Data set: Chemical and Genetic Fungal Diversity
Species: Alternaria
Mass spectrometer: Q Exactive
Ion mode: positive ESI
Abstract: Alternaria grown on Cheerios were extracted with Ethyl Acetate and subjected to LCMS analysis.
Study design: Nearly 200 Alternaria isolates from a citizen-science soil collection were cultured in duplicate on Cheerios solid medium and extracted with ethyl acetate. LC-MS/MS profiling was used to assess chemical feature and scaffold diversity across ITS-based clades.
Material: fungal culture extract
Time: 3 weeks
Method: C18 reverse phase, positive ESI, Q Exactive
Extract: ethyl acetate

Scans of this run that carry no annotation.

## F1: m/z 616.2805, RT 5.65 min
598.0796 (47), 588.3733 (32), 580.0682 (25), 538.0588 (35), 512.0795 (19), 420.1790 (109), 419.1757 (999), 376.0486 (19), 363.1134 (23), 362.1037 (17), 358.0392 (17), 314.0486 (30), 312.0325 (20), 310.1747 (13), 286.0429 (80), 285.0394 (831), 230.2479 (453), 58.0655 (37)

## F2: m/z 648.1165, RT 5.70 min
648.1172 (36), 631.1092 (59), 630.1059 (281), 612.0952 (44), 377.0519 (55), 376.0484 (591), 359.0413 (32), 358.0381 (253), 332.0586 (79), 317.0655 (157), 314.0483 (189), 312.0326 (176), 300.0585 (96), 299.0550 (999), 284.0374 (61), 273.0759 (45), 271.0599 (74), 256.0428 (39)

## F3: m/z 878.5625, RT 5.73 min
563.2859 (68), 535.2919 (32), 416.2178 (28), 317.2878 (94), 316.2845 (999), 298.2740 (146), 280.2635 (125), 269.1499 (26), 262.2533 (19), 245.1284 (21), 217.1336 (48), 120.0808 (16), 109.1013 (19), 95.0855 (36), 83.0856 (15), 81.0699 (25), 70.0652 (55), 67.0544 (17)

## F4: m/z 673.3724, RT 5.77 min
377.2141 (34), 359.2040 (33), 329.1931 (29), 301.1620 (92), 284.1543 (44), 283.1515 (579), 269.1355 (21), 253.1410 (54), 225.1097 (10), 208.1023 (47), 207.0990 (999), 178.0925 (32), 177.0884 (959)

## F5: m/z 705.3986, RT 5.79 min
705.4037 (22), 377.2143 (75), 359.2036 (38), 358.0376 (13), 329.1923 (24), 301.1620 (145), 284.1543 (38), 283.1515 (560), 273.0760 (13), 269.1355 (35), 253.1404 (52), 239.1255 (12), 208.1023 (59), 207.0990 (999), 184.0735 (30), 178.0927 (38), 177.0884 (905), 163.0726 (16)

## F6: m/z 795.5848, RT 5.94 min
319.3036 (120), 318.3002 (999), 307.2823 (23), 306.2792 (163), 301.2932 (19), 300.2897 (177), 283.2834 (16), 282.2792 (146), 270.2794 (22), 264.2686 (16), 252.2688 (13), 95.0856 (17), 90.0550 (11), 83.0856 (10), 81.0699 (13), 74.0601 (12), 60.0447 (513), 56.0499 (12)

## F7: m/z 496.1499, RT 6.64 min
456.1265 (55), 455.1231 (421), 454.2846 (11), 428.1304 (11), 427.1279 (85), 412.0987 (19), 411.0950 (156), 396.0973 (31), 356.0738 (68), 355.0699 (766), 354.0627 (999), 353.0541 (12), 282.2791 (12), 227.0833 (14), 184.0734 (64), 104.1070 (32), 89.0598 (14)

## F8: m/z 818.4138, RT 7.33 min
622.3140 (40), 621.3104 (178), 578.2881 (19), 577.2849 (87), 420.1795 (125), 419.1756 (999), 377.1281 (11), 363.1120 (40), 362.1046 (85), 201.1639 (29)

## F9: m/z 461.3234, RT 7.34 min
461.3236 (633), 445.2375 (69), 444.2542 (16), 427.2272 (14), 255.1745 (101), 229.1954 (19), 164.0424 (56), 163.0390 (999), 145.0285 (37), 135.0441 (27), 121.1012 (16), 119.0856 (16), 109.1013 (24), 107.0857 (17), 107.0492 (72), 95.0856 (33), 81.0700 (22), 69.0700 (18)

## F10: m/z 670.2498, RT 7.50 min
670.2502 (240), 652.2393 (49), 589.4274 (69), 393.0290 (104), 392.0258 (999), 374.0150 (220), 360.0536 (53), 346.0213 (31), 314.0471 (31), 310.0714 (110), 299.0735 (46), 298.0710 (481), 272.0921 (34), 270.0763 (139), 95.0857 (48), 93.0701 (30), 81.0699 (46), 67.0545 (35)

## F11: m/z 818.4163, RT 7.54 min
622.3140 (50), 621.3104 (205), 578.2878 (22), 577.2847 (94), 420.1795 (130), 419.1755 (999), 363.1121 (24), 362.1045 (36), 201.1639 (19)

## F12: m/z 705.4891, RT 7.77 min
705.4926 (949), 563.3036 (49), 547.3078 (34), 428.2707 (26), 427.2663 (231), 409.2565 (74), 375.2502 (138), 354.2333 (106), 353.2298 (999), 319.2238 (22), 184.0735 (506), 121.1013 (22), 109.1013 (27), 95.0856 (54), 93.0699 (22), 86.0965 (39), 81.0699 (46), 67.0544 (29)

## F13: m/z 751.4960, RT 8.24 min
751.4952 (999), 653.4740 (7), 589.4395 (6), 496.2601 (47), 495.2565 (285), 339.2901 (10), 334.2050 (12), 333.2036 (100), 317.2073 (7), 316.1963 (25), 315.1930 (204), 282.2789 (7), 203.0528 (86), 185.0422 (12), 184.0733 (7), 95.0856 (10), 81.0698 (11), 67.0543 (8)

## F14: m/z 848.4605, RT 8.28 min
669.3695 (60), 652.3612 (128), 651.3580 (512), 634.3505 (184), 633.3472 (747), 608.3355 (29), 607.3322 (119), 580.3038 (50), 579.3008 (234), 489.2166 (23), 447.2071 (49), 433.1912 (113), 421.1916 (34), 420.1791 (126), 419.1757 (999), 363.1129 (27), 362.1050 (28), 184.0735 (27)

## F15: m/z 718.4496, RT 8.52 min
718.4490 (999), 576.5060 (45), 519.2755 (84), 518.2724 (504), 500.2618 (61), 314.2771 (31), 313.2738 (31), 308.2917 (30), 307.2824 (121), 306.2791 (111), 283.2826 (24), 282.2791 (31), 184.0734 (18), 95.0855 (22), 81.0699 (24), 71.0856 (16), 67.0544 (16), 57.0702 (16)

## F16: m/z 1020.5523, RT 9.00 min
824.4490 (29), 823.4456 (119), 779.4190 (29), 735.3929 (30), 622.3135 (172), 621.3101 (999), 603.3008 (11), 578.2880 (79), 577.2849 (451), 443.1754 (14), 421.1544 (31), 420.1469 (24), 389.1284 (14), 377.1281 (26), 376.1206 (21), 306.2788 (16), 201.1638 (40), 145.1012 (14)

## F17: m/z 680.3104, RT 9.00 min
680.3064 (404), 637.2936 (246), 610.2643 (189), 609.2615 (894), 466.1344 (131), 465.1319 (999), 438.1450 (206), 421.1422 (150), 412.1572 (337), 401.2056 (157), 382.2377 (146), 364.2268 (155), 201.1640 (443), 178.0864 (442), 145.1034 (145), 107.0874 (166), 95.0873 (180), 81.0715 (170)

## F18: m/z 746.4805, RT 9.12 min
746.4805 (999), 519.2758 (88), 518.2725 (511), 501.2662 (10), 500.2619 (52), 482.2515 (7), 435.2347 (6), 417.2242 (13), 375.2139 (10), 357.2036 (6), 333.2033 (10), 315.1922 (6), 184.0732 (11), 177.0883 (9), 168.0656 (6), 138.0550 (11), 126.0550 (13)

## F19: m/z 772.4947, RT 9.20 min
772.4952 (999), 519.2756 (127), 518.2725 (716), 501.2654 (15), 500.2618 (76), 417.2245 (19), 375.2137 (14), 357.2032 (13), 333.2029 (13), 198.1126 (20), 184.0734 (319), 138.0549 (17), 126.0549 (19), 124.9996 (11), 95.0855 (13), 86.0964 (27), 81.0699 (15), 67.0543 (11)

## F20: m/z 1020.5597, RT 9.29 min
824.4493 (28), 823.4460 (123), 779.4191 (30), 735.3931 (33), 622.3138 (180), 621.3104 (999), 578.2883 (76), 577.2850 (455), 443.1750 (15), 421.1544 (34), 420.1461 (20), 377.1283 (29), 376.1209 (20), 308.2940 (13), 306.2792 (30), 275.2010 (14), 201.1639 (38), 145.1013 (14)

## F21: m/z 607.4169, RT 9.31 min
607.4176 (999), 575.3914 (214), 543.3655 (88), 532.3683 (60), 531.3654 (376), 499.3392 (149), 469.3282 (70), 467.3125 (75), 455.3127 (62), 437.3022 (240), 426.2861 (65), 425.3019 (49), 283.1509 (68), 253.1409 (78), 239.1253 (46), 207.0989 (410), 177.0884 (703), 163.0726 (65)

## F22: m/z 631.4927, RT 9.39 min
631.4999 (999), 339.2892 (849), 275.2007 (904), 179.1068 (487), 159.1168 (436), 141.0911 (661), 135.1169 (473), 133.1013 (681), 121.1013 (526), 109.1013 (534), 107.0856 (448), 99.0805 (625), 95.0856 (824), 93.0700 (492), 81.0699 (843), 71.0856 (578), 69.0700 (452), 67.0544 (636)

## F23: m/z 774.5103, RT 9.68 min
774.5110 (999), 519.2757 (142), 518.2724 (818), 501.2653 (18), 500.2620 (101), 482.2514 (11), 458.2509 (9), 441.2251 (12), 435.2362 (11), 417.2245 (28), 375.2141 (23), 357.2033 (19), 333.2037 (17), 315.1926 (13), 257.0809 (12), 184.0734 (71), 138.0551 (17), 126.0549 (22)

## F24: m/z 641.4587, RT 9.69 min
610.4344 (48), 609.4322 (270), 577.4070 (73), 545.3806 (28), 534.3826 (29), 533.3807 (129), 501.3544 (86), 471.3434 (38), 457.3282 (41), 439.3173 (100), 283.1513 (256), 253.1407 (57), 239.1249 (47), 208.1024 (28), 207.0989 (659), 178.0923 (39), 177.0883 (999), 163.0726 (85)

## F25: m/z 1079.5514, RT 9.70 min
882.4457 (168), 864.4356 (319), 820.4086 (151), 681.3157 (275), 680.3105 (685), 663.3070 (229), 662.3008 (300), 637.2932 (351), 610.2651 (155), 609.2614 (827), 484.2149 (177), 483.2066 (201), 466.1362 (153), 465.1318 (999), 448.1283 (205), 438.1440 (313), 412.1572 (340), 175.1482 (160)

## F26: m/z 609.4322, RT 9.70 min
609.4325 (999), 577.4069 (90), 545.3811 (48), 534.3840 (46), 533.3812 (280), 501.3548 (118), 471.3440 (66), 457.3285 (64), 439.3179 (179), 428.3015 (69), 427.3180 (55), 283.1511 (81), 253.1411 (36), 239.1251 (81), 207.0989 (502), 177.0883 (743), 163.0727 (106), 81.0699 (37)

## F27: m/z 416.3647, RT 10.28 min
416.3648 (720), 398.2690 (18), 373.3094 (12), 205.1225 (29), 200.0919 (19), 192.1105 (26), 191.1068 (290), 177.0911 (47), 164.0833 (48), 163.0753 (16), 152.0827 (107), 151.0754 (999), 150.0676 (273), 138.0676 (16), 134.0965 (15), 123.0807 (13), 122.0725 (20), 58.0655 (13)

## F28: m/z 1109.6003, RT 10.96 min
912.4930 (417), 894.4828 (507), 841.4413 (158), 680.3103 (794), 637.2929 (324), 610.2632 (158), 609.2598 (977), 525.2408 (164), 502.2236 (235), 501.2177 (689), 484.2141 (419), 483.2069 (319), 465.1317 (999), 453.1844 (155), 440.1893 (222), 438.1423 (167), 430.1672 (350), 412.1569 (778)

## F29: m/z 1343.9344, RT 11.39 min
680.3102 (11), 665.4594 (42), 664.4567 (392), 663.4530 (764), 609.3984 (19), 608.3945 (214), 607.3907 (486), 553.3347 (18), 552.3321 (214), 551.3289 (551), 497.2735 (24), 496.2691 (358), 495.2658 (999), 440.2069 (131), 439.2029 (462), 384.1434 (31), 383.1403 (163), 327.0764 (36)

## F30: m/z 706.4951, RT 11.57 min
664.4572 (108), 663.4532 (391), 608.3961 (123), 607.3914 (397), 552.3317 (119), 551.3289 (403), 496.2693 (245), 495.2659 (999), 440.2074 (93), 439.2638 (20), 439.2032 (558), 384.1461 (46), 383.1404 (269), 327.0789 (36), 95.0857 (32), 83.0855 (19), 81.0701 (38), 57.0703 (112)

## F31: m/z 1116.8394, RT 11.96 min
1116.8379 (918), 920.7368 (258), 919.7333 (999), 918.7227 (465), 917.7216 (67), 640.4957 (43), 639.4933 (232), 638.4825 (114), 637.4788 (146), 321.2397 (85), 320.2267 (47), 319.2240 (176), 221.0977 (34), 220.0943 (310), 198.1124 (79), 109.0998 (50), 95.0842 (57), 81.0688 (88)

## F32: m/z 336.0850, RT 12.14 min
336.0853 (468), 314.0704 (68), 313.8920 (119), 313.0693 (494), 295.8813 (127), 295.0585 (304), 290.8761 (242), 289.8798 (123), 280.0227 (76), 272.8656 (216), 271.8692 (87), 257.0066 (95), 238.9961 (309), 233.9908 (124), 232.8705 (194), 229.9594 (999), 211.0013 (97), 187.9852 (84)

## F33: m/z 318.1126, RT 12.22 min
318.1134 (106), 313.1069 (44), 296.0996 (34), 295.8702 (58), 295.0964 (357), 291.0944 (24), 290.0912 (291), 277.8598 (26), 277.0870 (83), 273.0839 (58), 272.8549 (131), 272.0807 (999), 271.8577 (28), 254.8446 (55), 254.0697 (119), 244.8600 (50), 236.0578 (41), 229.0751 (28)

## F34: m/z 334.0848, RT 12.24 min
334.0847 (396), 312.0718 (20), 311.0688 (233), 310.0725 (14), 294.0611 (88), 293.0581 (999), 292.0634 (20), 289.0557 (44), 288.0529 (658), 287.0565 (37), 271.0449 (44), 270.0423 (640), 269.0456 (16), 252.0310 (68), 224.0369 (19), 181.9898 (17), 176.9845 (45), 158.9739 (84)

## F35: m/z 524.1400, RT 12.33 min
524.1392 (629), 502.1260 (147), 501.1230 (999), 500.1153 (86), 484.1129 (105), 483.1119 (790), 378.2087 (275), 377.1941 (88), 376.1926 (106), 356.1965 (86), 355.1927 (646), 353.1762 (89), 338.1851 (89), 337.1824 (790), 336.1695 (444), 335.1666 (791), 334.1528 (104), 333.1500 (135)

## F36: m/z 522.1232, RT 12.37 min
522.1253 (83), 499.1093 (140), 481.0975 (120), 453.7297 (25), 377.1967 (20), 376.1925 (143), 375.7562 (22), 374.1761 (28), 353.1712 (32), 351.1601 (27), 337.1831 (19), 336.1694 (119), 335.1664 (999), 334.1670 (23), 333.1498 (218), 331.1339 (57), 255.0670 (32), 237.0576 (29)

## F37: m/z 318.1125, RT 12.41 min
295.8687 (249), 295.0961 (222), 290.0909 (289), 277.8602 (126), 277.0858 (52), 277.0497 (79), 276.8968 (254), 273.0842 (61), 272.8547 (986), 272.0805 (999), 254.8440 (382), 254.0697 (115), 253.8802 (218), 244.8597 (353), 226.8486 (62), 215.9014 (88), 198.8545 (75), 197.8911 (65)

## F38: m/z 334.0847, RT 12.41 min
334.0847 (130), 312.0716 (24), 311.0687 (276), 294.0610 (99), 293.0581 (999), 289.0559 (47), 288.0528 (618), 287.0586 (11), 271.0447 (43), 270.0423 (588), 252.0306 (61), 224.0368 (14), 176.9844 (29), 158.9739 (86)

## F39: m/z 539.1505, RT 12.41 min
516.1351 (22), 499.1245 (42), 498.1241 (296), 493.1177 (189), 476.1105 (143), 475.1072 (999), 457.0961 (288), 442.1331 (20), 419.1170 (242), 417.1024 (42), 347.1881 (64), 329.1770 (142), 327.1611 (73), 311.1655 (31), 309.1508 (92), 307.1348 (21), 226.8936 (71), 113.0597 (44)

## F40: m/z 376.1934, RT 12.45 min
376.1933 (151), 353.1735 (35), 351.1600 (26), 336.1705 (175), 335.1663 (999), 334.1563 (109), 333.1504 (187), 332.1402 (22), 331.1350 (56), 311.8554 (40), 306.8504 (27), 288.8397 (38), 269.0826 (19), 255.0668 (31), 237.0566 (21), 177.0890 (24), 72.9366 (19), 55.9341 (21)
